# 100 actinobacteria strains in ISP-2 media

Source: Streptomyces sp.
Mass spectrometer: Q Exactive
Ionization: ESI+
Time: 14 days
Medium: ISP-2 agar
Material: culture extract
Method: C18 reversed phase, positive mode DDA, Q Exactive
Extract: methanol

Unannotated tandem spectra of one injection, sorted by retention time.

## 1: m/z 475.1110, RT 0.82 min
428.099 36
319.102 29
318.098 100
299.032 31
298.048 29
297.017 31
281.022 33
273.053 24
271.037 59
269.022 21
255.043 48
253.027 28
243.043 24
229.027 61
215.011 45
211.017 22
189.032 99
187.016 22

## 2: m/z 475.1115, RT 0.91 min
429.102 22
428.099 35
319.102 29
318.098 100
299.033 37
298.048 33
297.017 38
281.022 37
273.053 30
271.038 84
269.022 24
255.043 56
253.027 30
243.043 25
229.027 71
215.011 64
211.017 25
189.032 100

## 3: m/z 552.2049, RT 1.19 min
552.205 100
534.194 2
490.206 2
452.160 4
451.157 37
434.150 2
433.146 15
416.120 7
405.152 2
334.162 2
294.072 2
277.046 5
276.167 30
259.140 3
258.156 3
175.119 4
115.086 3
112.087 3

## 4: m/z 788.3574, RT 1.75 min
788.357 30
771.332 6
560.254 15
559.251 100
542.242 7
541.240 54
531.256 17
430.209 25
412.197 10
359.156 6
341.145 6
319.140 8
230.114 31
213.124 6
195.113 15
186.124 14
133.061 19
129.102 52

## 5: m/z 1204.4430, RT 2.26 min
1204.445 22
1187.420 19
912.325 6
895.308 4
812.284 16
811.282 100
794.255 7
767.291 5

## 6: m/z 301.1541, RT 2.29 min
301.155 13
284.111 11
283.108 100
257.165 5
250.154 5
240.138 55
222.128 12
216.123 4
212.143 23
193.138 8
174.091 26
143.094 9
116.071 5

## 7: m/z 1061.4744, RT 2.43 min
944.395 80
926.385 41
831.311 55
814.286 49
813.301 40
796.274 39
717.269 71
699.259 83
628.221 49
589.210 40
574.320 37
571.199 55
488.163 38
457.241 100
440.214 42
356.193 63
344.156 48
328.198 34

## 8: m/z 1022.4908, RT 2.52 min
1022.490 100
1005.464 1
925.436 5
908.426 1
907.426 3
890.402 1
879.431 2
794.344 2
782.414 1
592.236 1
513.214 1
512.210 10
495.184 1
415.194 1
397.184 2
283.140 2
276.167 1
263.139 1

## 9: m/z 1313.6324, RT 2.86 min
929.393 23
911.381 17
785.344 45
768.313 17
699.402 14
686.274 57
669.243 32
668.263 19
651.237 13
615.235 27
598.207 24
597.225 13
385.245 100
254.150 25
219.086 20
177.076 28
159.065 18
109.028 17

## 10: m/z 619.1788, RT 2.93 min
362.111 11
339.095 5
322.088 11
321.085 100
217.134 12

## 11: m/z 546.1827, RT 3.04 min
546.183 25
445.135 11
427.125 9
410.098 4
277.170 5
276.167 100
271.024 4
258.156 4
175.119 11

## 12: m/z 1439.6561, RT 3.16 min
1439.654 100
1421.647 2
1069.192 1
996.350 2
952.102 1
928.451 2
890.402 1
595.082 2
533.237 3
512.211 11
489.211 1
304.901 1
284.139 1
283.140 2
245.145 1
218.917 1
121.133 1

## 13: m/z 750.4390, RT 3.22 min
750.440 37
537.340 25
422.277 5
341.218 53
311.160 16
276.166 4
227.159 4
226.155 100
197.128 9
169.133 5
129.102 19

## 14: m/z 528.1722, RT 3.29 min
528.172 18
427.125 19
385.103 9
271.023 8
259.160 5
258.156 100
241.129 5
157.108 4
115.087 4
112.087 9

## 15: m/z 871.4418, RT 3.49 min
685.340 50
657.305 34
643.292 29
586.274 32
572.256 83
544.224 43
473.187 42
457.229 39
443.214 34
429.198 41
411.187 36
358.161 100
344.145 42
328.187 64
300.155 39
245.077 69
229.118 82
201.123 34

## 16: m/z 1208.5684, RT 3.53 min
1208.569 100
1191.544 1
1022.490 4
968.492 2
907.429 2
890.401 2
879.430 2
794.343 2
777.319 1
663.276 1
592.237 1
512.210 12
495.185 1
440.225 2
415.194 2
397.184 1
378.213 1
283.140 2

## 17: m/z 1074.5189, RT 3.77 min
715.314 30
701.298 60
656.277 22
602.230 73
588.215 74
584.220 20
489.146 100
487.203 29
471.136 21
459.172 21
374.119 63
372.177 23
360.104 27
354.166 20
330.129 24
259.092 25
245.077 28
243.134 49

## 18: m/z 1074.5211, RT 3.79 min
715.316 21
701.298 46
673.305 17
656.276 22
602.231 67
588.215 64
584.220 18
489.146 100
487.202 18
471.136 18
459.173 17
374.120 47
372.177 24
360.104 19
330.129 18
259.093 30
245.077 21
243.134 37

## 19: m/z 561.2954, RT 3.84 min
486.227 15
373.143 9
278.143 6
277.139 100
259.129 15
231.134 5
228.105 35
201.113 5
200.110 96
187.108 5
132.102 11
112.112 6

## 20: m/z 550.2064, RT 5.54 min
409.143 15
381.148 34
349.123 12
339.138 9
294.084 14
293.081 100
279.101 11
275.070 33
263.107 10
253.122 36
249.091 86
237.091 27
235.112 29
221.096 11
207.117 9
161.060 77
135.080 51
123.080 8

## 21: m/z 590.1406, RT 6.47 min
550.118 16
549.115 92
506.129 5
505.126 29
477.131 12
433.141 5
331.094 6
304.070 10
270.045 8
269.042 100
259.073 16

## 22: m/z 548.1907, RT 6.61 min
467.149 8
449.138 11
435.123 7
425.138 11
407.128 13
389.117 6
379.133 20
375.101 12
361.122 7
347.107 6
329.081 9
315.065 6
305.081 25
280.105 12
279.101 100
229.049 7
161.060 31
105.033 10

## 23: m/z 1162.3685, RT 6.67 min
477.133 31
463.117 56
453.133 95
449.138 46
435.122 82
433.143 97
425.138 19
421.107 24
417.112 33
393.112 34
375.101 53
365.117 23
347.106 27
279.101 100
277.086 56
263.070 34
249.091 26
219.080 32

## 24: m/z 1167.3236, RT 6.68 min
596.161 13
595.157 100
577.147 4
551.167 16
535.136 17
523.172 11
507.177 14
475.151 7
449.136 10
448.128 7
421.141 6
405.145 12
404.138 34
372.112 5
345.125 5
345.109 6
344.117 4
125.021 6

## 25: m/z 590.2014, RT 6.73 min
453.133 44
449.138 28
435.122 33
433.143 63
421.107 24
417.112 38
393.112 31
375.101 67
373.122 21
365.117 27
361.122 19
347.107 45
319.112 21
279.101 100
277.086 42
263.070 33
249.091 43
219.080 36

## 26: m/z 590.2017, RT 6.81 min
463.118 21
453.133 48
449.138 28
435.123 40
433.143 75
421.107 27
417.112 40
393.112 35
375.102 72
373.122 21
365.117 27
347.107 53
319.112 20
279.102 100
277.086 48
263.070 35
249.091 48
219.080 40

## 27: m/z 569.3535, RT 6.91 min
552.339 9
551.335 55
510.191 7
468.181 11
462.296 23
395.256 11
368.243 5
351.236 7
350.233 59
340.248 15
322.238 21
268.129 5
250.180 6
250.119 8
224.139 6
221.154 7
202.119 100
170.092 5

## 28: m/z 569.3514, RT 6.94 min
569.344 20
552.338 17
551.334 100
462.296 13
395.256 22
350.233 32
340.248 9
322.238 11
202.119 59
157.122 7

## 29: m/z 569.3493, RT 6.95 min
569.345 20
552.337 20
551.334 100
462.296 10
395.256 21
350.233 23
340.248 7
322.238 7
202.119 46
157.122 9
115.075 6

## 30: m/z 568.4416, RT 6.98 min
551.334 100
550.321 4
480.316 10
479.313 6
462.296 6
395.256 15
350.232 12
322.238 4
202.119 20
157.122 51
123.080 6
123.042 5
117.091 7
115.075 17
113.060 6
111.080 4
101.060 5

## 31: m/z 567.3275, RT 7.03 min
567.328 27
550.321 20
549.318 100
506.332 10
505.329 62
479.313 14
467.277 7
393.240 18
349.250 7
179.068 11
123.080 5

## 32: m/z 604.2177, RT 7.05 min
477.133 16
463.300 24
462.296 31
453.133 35
449.138 23
447.159 31
431.128 46
375.102 35
351.236 19
350.233 62
347.106 21
319.112 18
279.101 100
277.086 45
263.070 32
249.091 54
219.080 42
218.113 26

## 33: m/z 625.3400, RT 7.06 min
625.342 59
608.334 18
607.331 100
538.309 9
520.299 33
502.289 24
474.293 4
448.243 10
395.153 8
292.126 5
278.172 5
123.080 8
115.075 4

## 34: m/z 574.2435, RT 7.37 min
497.159 14
451.154 24
409.144 19
399.160 17
391.133 12
367.133 8
363.138 36
349.122 22
347.144 14
322.131 14
321.127 100
279.102 24
263.107 49
235.112 12
220.088 25
205.101 7
189.055 51
105.033 12

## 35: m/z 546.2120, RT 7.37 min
497.160 17
451.154 15
409.143 12
399.159 13
391.133 12
367.133 8
363.138 34
349.122 22
347.143 13
322.131 15
321.127 100
279.102 22
263.107 39
235.112 9
220.088 27
209.096 9
189.055 49
105.034 13

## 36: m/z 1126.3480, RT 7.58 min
477.133 26
463.118 41
449.138 53
435.123 76
433.143 100
425.137 19
417.112 29
401.118 18
393.112 39
375.101 52
365.117 20
347.107 30
279.102 81
277.086 52
263.070 44
249.091 23
247.075 19
219.081 35

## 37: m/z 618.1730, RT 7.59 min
578.150 11
577.147 60
533.157 11
345.110 11
284.061 8
283.058 100
273.089 14

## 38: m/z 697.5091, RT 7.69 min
175.133 5
158.125 4
157.122 100
117.091 19
115.075 61
101.096 5

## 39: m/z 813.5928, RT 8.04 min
175.133 7
157.122 100
117.091 16
115.075 51

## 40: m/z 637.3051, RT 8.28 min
637.305 12
582.246 15
581.243 100
526.183 6
525.180 45
469.118 5
393.086 8
337.023 5

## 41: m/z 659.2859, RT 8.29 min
659.286 100
341.157 6
295.151 6
267.120 7
255.119 5
253.104 5
251.125 6
237.111 5
211.094 5
209.078 16
197.078 6
195.099 7
181.084 11
137.057 10
123.080 6
123.042 21
113.060 5
111.080 4

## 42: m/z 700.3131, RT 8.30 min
700.314 19
660.290 22
659.287 100

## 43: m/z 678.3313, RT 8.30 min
638.308 5
637.305 25
582.246 17
581.243 100
537.487 7
525.180 28
393.086 4

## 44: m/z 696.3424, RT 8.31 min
638.309 8
637.306 39
582.247 15
581.243 100
525.180 22

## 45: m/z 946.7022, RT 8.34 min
215.164 6
175.133 8
157.122 100
117.091 15
115.075 38
101.096 7

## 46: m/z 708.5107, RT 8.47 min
664.456 4
663.454 20
608.396 17
607.391 73
552.331 20
551.328 100
496.271 8
495.266 50
163.075 4
123.042 5

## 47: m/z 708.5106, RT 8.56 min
663.454 23
608.394 22
607.391 76
552.332 17
551.328 100
496.269 5
495.266 44
439.203 5

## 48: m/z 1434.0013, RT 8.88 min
1434.496 7
1434.002 100
1433.501 14
1432.998 8

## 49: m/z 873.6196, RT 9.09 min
496.339 4
456.316 10
455.313 100
442.301 12
441.297 78

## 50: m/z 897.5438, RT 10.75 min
897.544 44
305.001 5
286.990 100

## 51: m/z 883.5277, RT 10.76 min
883.527 49
328.016 4
305.001 5
286.990 100
